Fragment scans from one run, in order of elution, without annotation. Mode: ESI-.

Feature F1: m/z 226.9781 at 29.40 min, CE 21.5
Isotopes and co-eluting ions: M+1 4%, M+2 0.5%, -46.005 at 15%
msms:
  68.994: 7
  112.984: 100

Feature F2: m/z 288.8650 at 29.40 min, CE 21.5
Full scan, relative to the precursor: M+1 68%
msms:
  162.887: 10
  256.875: 100
  288.865: 3

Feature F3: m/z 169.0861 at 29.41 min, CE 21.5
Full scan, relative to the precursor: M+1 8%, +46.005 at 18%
msms:
  71.049: 8
  97.065: 8
  125.059: 11
  125.096: 100
  132.867: 4
  134.864: 8
  134.893: 5
  141.091: 3
  169.086: 51

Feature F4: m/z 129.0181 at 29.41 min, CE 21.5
msms:
  85.028: 100
  99.925: 14
  101.023: 43
  112.039: 17
  129.018: 64

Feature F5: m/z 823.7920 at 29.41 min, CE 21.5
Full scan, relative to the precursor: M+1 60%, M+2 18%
msms:
  69.910: 3
  779.800: 3
  823.791: 100

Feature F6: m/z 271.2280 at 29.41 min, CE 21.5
msms:
  68.994: 5
  112.984: 100
  226.978: 3
  271.228: 75

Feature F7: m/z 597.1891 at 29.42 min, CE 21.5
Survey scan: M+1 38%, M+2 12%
msms:
  52.961: 2
  58.003: 2
  68.994: 3
  73.911: 2
  91.021: 3
  100.932: 15
  103.061: 2
  112.984: 14
  115.919: 40
  158.974: 100
  282.717: 3
  302.096: 3
  315.321: 3
  343.319: 2

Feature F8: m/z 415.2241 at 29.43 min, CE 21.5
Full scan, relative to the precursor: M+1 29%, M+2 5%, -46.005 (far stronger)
msms:
  59.333: 24
  70.622: 100
  70.626: 74
  72.513: 24
  90.770: 23
  112.984: 28
  122.336: 26
  331.035: 29

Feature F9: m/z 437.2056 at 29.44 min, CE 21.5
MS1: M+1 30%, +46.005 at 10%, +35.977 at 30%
msms:
  68.994: 7
  112.984: 100
  140.974: 2
  151.861: 2

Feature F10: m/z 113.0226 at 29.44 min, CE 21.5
msms:
  59.049: 2
  68.994: 100

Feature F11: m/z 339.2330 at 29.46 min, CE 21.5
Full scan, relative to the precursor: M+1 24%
msms:
  163.111: 4
  339.233: 100

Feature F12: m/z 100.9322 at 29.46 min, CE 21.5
msms:
  57.033: 4
  100.932: 100

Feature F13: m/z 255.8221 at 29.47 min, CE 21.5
msms:
  68.047: 2
  112.984: 25
  115.126: 2
  161.888: 61
  166.045: 3
  219.845: 100
  219.866: 6
  243.929: 4
  255.822: 15

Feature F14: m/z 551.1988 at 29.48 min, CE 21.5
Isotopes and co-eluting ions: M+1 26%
msms:
  68.994: 11
  112.984: 100

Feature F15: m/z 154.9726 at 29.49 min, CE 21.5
msms:
  58.990: 10
  60.986: 26
  68.994: 18
  101.037: 2
  112.984: 100
  154.973: 3

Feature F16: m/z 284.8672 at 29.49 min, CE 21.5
msms:
  112.984: 8
  158.889: 10
  252.877: 100
  284.867: 4

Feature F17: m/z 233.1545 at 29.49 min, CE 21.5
msms:
  83.049: 2
  97.065: 2
  100.925: 1
  112.984: 11
  120.080: 1
  137.003: 3
  138.999: 33
  157.884: 2
  158.892: 2
  159.066: 3
  159.893: 2
  188.942: 4
  200.866: 4
  200.939: 7
  201.864: 2
  201.940: 6
  226.213: 1
  233.152: 100

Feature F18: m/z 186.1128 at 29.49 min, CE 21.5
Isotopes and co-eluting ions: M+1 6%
msms:
  97.064: 2
  115.919: 3
  125.096: 60
  139.888: 3
  141.903: 2
  142.897: 12
  143.071: 2
  158.892: 16
  169.085: 2
  186.113: 100

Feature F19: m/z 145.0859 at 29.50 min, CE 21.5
msms:
  53.959: 3
  83.049: 29
  99.080: 14
  99.924: 5
  100.932: 33
  101.059: 26
  101.932: 4
  102.033: 3
  115.919: 100
  116.920: 8
  116.927: 3
  127.039: 3
  145.086: 16

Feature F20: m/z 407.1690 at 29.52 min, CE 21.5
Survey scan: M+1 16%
msms:
  68.994: 6
  69.882: 36
  69.886: 6
  112.984: 100

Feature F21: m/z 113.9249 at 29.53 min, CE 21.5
msms:
  57.033: 4
  59.049: 6
  68.994: 100
  69.998: 77
  97.930: 3
  113.925: 24

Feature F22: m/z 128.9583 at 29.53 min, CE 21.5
msms:
  61.987: 21
  85.028: 100
  101.023: 44

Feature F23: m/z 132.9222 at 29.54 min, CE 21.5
msms:
  100.932: 5
  115.919: 100
  116.919: 6
  132.922: 14

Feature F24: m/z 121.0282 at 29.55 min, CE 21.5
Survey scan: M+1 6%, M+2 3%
msms:
  55.301: 2
  64.536: 2
  64.672: 2
  70.807: 11
  73.855: 2
  86.672: 2
  94.028: 4
  121.028: 100

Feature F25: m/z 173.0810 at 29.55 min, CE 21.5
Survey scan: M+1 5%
msms:
  59.012: 5
  75.007: 4
  76.957: 4
  78.953: 4
  100.932: 2
  111.080: 57
  112.984: 10
  117.953: 2
  127.112: 3
  128.880: 3
  129.055: 5
  129.091: 5
  129.878: 8
  173.081: 100

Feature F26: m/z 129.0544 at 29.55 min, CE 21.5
msms:
  61.987: 39
  71.062: 46
  71.066: 62
  85.028: 100
  101.022: 21
  129.054: 29

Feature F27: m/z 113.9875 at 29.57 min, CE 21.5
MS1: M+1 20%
msms:
  57.033: 3
  59.049: 4
  68.994: 100
  69.998: 95
  70.028: 2
  70.037: 2
  97.930: 2
  113.987: 20

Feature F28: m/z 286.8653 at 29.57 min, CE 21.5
msms:
  112.984: 7
  160.888: 11
  254.875: 100
  255.875: 3
  286.866: 3

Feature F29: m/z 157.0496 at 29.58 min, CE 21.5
msms:
  64.935: 3
  64.977: 3
  69.036: 3
  70.975: 6
  70.979: 15
  78.094: 3
  85.064: 3
  89.023: 21
  98.938: 44
  99.925: 4
  113.059: 42
  113.096: 4
  113.925: 100
  139.003: 4
  157.049: 15

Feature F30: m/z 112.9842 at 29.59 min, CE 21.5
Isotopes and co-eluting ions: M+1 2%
msms:
  59.049: 2
  68.994: 100
  112.984: 10

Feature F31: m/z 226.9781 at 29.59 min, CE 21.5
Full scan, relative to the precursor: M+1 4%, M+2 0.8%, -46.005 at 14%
msms:
  68.994: 8
  112.984: 100

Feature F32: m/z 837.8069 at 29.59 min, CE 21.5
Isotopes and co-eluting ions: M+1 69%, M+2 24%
msms:
  93.086: 1
  93.093: 5
  630.401: 1
  793.815: 3
  837.806: 100

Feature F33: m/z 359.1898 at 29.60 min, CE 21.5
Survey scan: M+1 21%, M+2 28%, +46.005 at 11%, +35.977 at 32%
msms:
  112.984: 68
  137.990: 20
  198.889: 17
  222.877: 20
  233.166: 100
  255.882: 18
  295.182: 32
  359.185: 35

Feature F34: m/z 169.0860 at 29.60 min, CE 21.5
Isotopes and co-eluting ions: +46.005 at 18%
msms:
  52.894: 3
  71.049: 8
  76.083: 2
  83.049: 3
  84.868: 3
  86.021: 3
  97.064: 6
  113.142: 3
  123.080: 5
  125.059: 6
  125.096: 100
  134.864: 7
  134.893: 3
  169.086: 42

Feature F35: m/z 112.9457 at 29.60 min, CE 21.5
msms:
  59.049: 2
  68.994: 100

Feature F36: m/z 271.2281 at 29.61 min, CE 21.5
msms:
  68.994: 5
  112.984: 100
  226.978: 4
  238.868: 2
  271.228: 83

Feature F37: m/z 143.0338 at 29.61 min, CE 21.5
msms:
  61.055: 49
  61.987: 60
  99.043: 48
  111.952: 45
  113.925: 100

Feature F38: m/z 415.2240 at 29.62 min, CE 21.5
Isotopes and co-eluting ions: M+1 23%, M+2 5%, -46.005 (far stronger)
msms:
  70.622: 100
  70.626: 69
  77.615: 22
  79.562: 26
  94.347: 24
  122.307: 25
  154.844: 26
  172.354: 24
  264.461: 26
  303.516: 25

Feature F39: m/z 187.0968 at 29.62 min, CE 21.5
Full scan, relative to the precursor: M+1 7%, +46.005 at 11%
msms:
  59.012: 2
  97.064: 1
  99.924: 3
  100.932: 1
  115.919: 2
  116.927: 2
  125.059: 1
  125.096: 50
  126.099: 3
  140.886: 1
  142.897: 7
  143.070: 2
  143.107: 2
  143.898: 10
  158.892: 12
  159.893: 15
  169.086: 1
  187.097: 100

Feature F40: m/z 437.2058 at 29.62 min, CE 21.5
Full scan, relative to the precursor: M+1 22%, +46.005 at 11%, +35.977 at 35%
msms:
  68.994: 9
  112.984: 100

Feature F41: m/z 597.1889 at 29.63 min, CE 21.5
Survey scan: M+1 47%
msms:
  99.925: 3
  100.932: 16
  112.984: 12
  115.919: 44
  158.974: 100
  182.092: 3
  314.028: 3
  412.710: 3

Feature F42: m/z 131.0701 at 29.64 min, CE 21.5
msms:
  85.064: 32
  87.044: 100
  99.924: 19
  107.048: 9
  113.925: 41
  131.070: 62

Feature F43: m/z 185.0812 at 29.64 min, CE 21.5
msms:
  97.064: 6
  123.080: 12
  125.096: 30
  138.890: 9
  140.899: 65
  141.054: 5
  141.091: 78
  154.987: 6
  156.894: 100
  185.081: 66

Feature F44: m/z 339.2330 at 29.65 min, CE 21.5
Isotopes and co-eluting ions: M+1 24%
msms:
  163.111: 3
  339.233: 100

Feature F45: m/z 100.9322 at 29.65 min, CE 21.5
msms:
  57.033: 3
  100.932: 100

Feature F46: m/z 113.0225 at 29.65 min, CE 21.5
msms:
  59.049: 2
  68.994: 100

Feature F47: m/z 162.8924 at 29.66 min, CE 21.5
msms:
  118.992: 5
  119.049: 5
  138.854: 2
  162.893: 100

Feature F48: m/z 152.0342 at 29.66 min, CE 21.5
msms:
  56.042: 3
  78.957: 4
  108.044: 8
  109.028: 6
  119.898: 5
  120.895: 3
  152.034: 100

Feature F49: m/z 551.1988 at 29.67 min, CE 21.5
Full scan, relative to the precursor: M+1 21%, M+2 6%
msms:
  68.994: 8
  112.984: 100

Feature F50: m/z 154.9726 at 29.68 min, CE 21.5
msms:
  58.990: 11
  60.986: 29
  68.994: 17
  111.080: 3
  112.984: 100
  154.973: 3

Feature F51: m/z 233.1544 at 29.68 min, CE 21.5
msms:
  83.049: 1
  97.064: 2
  112.984: 9
  116.919: 1
  137.003: 2
  138.999: 29
  144.950: 1
  155.815: 1
  157.885: 1
  159.065: 3
  159.892: 2
  176.941: 1
  188.943: 4
  200.866: 4
  200.939: 7
  201.864: 3
  201.940: 7
  233.152: 100

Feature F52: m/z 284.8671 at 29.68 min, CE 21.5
msms:
  112.984: 8
  158.889: 9
  252.877: 100
  284.867: 3

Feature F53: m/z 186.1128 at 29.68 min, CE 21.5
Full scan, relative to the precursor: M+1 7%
msms:
  77.943: 1
  99.924: 2
  107.986: 1
  125.096: 59
  127.888: 2
  139.888: 2
  142.123: 2
  142.897: 9
  158.892: 10
  169.085: 2
  186.113: 100

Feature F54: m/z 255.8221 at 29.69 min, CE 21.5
msms:
  112.129: 3
  112.984: 37
  161.888: 57
  178.900: 4
  211.939: 7
  219.845: 100
  219.866: 5
  243.928: 4
  255.822: 15

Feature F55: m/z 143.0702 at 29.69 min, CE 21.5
msms:
  56.406: 24
  58.533: 25
  58.987: 24
  70.600: 52
  70.604: 100
  83.262: 25
  84.482: 26
  113.925: 63

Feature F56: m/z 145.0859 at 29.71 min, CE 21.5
msms:
  70.048: 31
  83.049: 36
  99.080: 17
  99.924: 6
  100.932: 49
  101.059: 41
  101.932: 4
  115.919: 100
  116.920: 11
  116.927: 5
  145.086: 27

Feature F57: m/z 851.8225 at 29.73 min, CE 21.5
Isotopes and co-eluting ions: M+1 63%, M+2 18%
msms:
  807.832: 3
  851.822: 100

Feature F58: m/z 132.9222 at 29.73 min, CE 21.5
msms:
  100.932: 6
  115.919: 100
  116.919: 4
  132.922: 19

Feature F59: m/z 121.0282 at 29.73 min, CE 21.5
msms:
  70.255: 4
  70.259: 13
  78.971: 2
  87.838: 2
  93.240: 2
  94.028: 4
  97.266: 3
  115.400: 2
  121.028: 100

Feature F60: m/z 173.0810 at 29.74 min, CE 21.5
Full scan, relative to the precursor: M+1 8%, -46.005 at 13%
msms:
  50.957: 2
  59.012: 5
  76.957: 3
  78.953: 4
  90.000: 2
  90.999: 2
  101.023: 3
  111.080: 59
  112.984: 9
  127.111: 3
  127.838: 2
  127.888: 2
  128.880: 3
  129.054: 3
  129.091: 7
  129.878: 10
  173.081: 100

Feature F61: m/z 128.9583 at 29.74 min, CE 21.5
msms:
  76.876: 18
  85.028: 100
  101.023: 49
  123.929: 18

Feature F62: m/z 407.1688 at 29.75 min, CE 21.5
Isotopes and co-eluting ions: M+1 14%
msms:
  51.865: 4
  57.864: 4
  68.994: 6
  71.173: 13
  71.178: 8
  72.527: 4
  81.315: 5
  90.574: 4
  112.984: 100
  142.512: 4
  189.163: 5
  245.515: 4

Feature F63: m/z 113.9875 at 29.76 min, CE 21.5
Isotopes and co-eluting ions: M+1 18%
msms:
  57.033: 3
  59.049: 6
  68.994: 100
  69.998: 75
  97.930: 3
  113.987: 19

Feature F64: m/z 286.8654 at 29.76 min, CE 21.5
msms:
  112.984: 9
  160.888: 9
  254.875: 100
  255.876: 6
  286.864: 3

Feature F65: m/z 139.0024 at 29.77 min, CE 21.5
msms:
  69.985: 18
  69.989: 100
  78.957: 17
  96.958: 36
  111.007: 51
  139.004: 66

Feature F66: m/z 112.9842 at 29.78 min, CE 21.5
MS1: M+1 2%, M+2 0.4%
msms:
  68.994: 100
  112.984: 10

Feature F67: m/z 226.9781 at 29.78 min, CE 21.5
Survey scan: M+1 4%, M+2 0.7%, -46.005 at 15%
msms:
  68.994: 8
  112.984: 100

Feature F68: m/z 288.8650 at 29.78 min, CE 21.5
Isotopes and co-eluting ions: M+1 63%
msms:
  162.887: 13
  256.875: 100
  288.866: 3

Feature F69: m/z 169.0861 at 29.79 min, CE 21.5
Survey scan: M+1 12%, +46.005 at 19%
msms:
  56.077: 3
  71.049: 9
  83.049: 5
  97.064: 4
  123.081: 4
  125.060: 10
  125.096: 100
  132.978: 3
  134.864: 5
  134.894: 4
  169.086: 46

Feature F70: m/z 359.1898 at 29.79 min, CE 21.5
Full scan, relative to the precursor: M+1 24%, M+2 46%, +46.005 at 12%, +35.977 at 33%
msms:
  86.917: 19
  112.984: 46
  190.885: 22
  210.164: 21
  233.166: 100
  279.015: 22
  295.181: 28
  359.185: 36

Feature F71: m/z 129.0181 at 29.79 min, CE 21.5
msms:
  61.987: 32
  73.945: 17
  85.028: 100
  101.023: 46
  129.018: 66

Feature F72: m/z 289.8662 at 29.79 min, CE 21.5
msms:
  163.889: 11
  257.848: 3
  257.876: 100
  258.876: 3
  289.867: 3

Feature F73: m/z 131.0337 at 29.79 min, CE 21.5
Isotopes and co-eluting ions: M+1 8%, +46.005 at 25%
msms:
  51.079: 11
  85.064: 36
  87.044: 100
  99.924: 19
  113.925: 28
  131.034: 44

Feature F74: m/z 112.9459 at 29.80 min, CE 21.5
msms:
  59.049: 2
  68.994: 100

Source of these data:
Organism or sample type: Solanum lycopersicum
MS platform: Thermo Q Exactive Plus Orbitrap
Method: C30 reversed phase, negative mode
Extract: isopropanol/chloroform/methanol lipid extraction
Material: roots
Treatment: control (no waterlogging)
Strain: Moneymaker
Title: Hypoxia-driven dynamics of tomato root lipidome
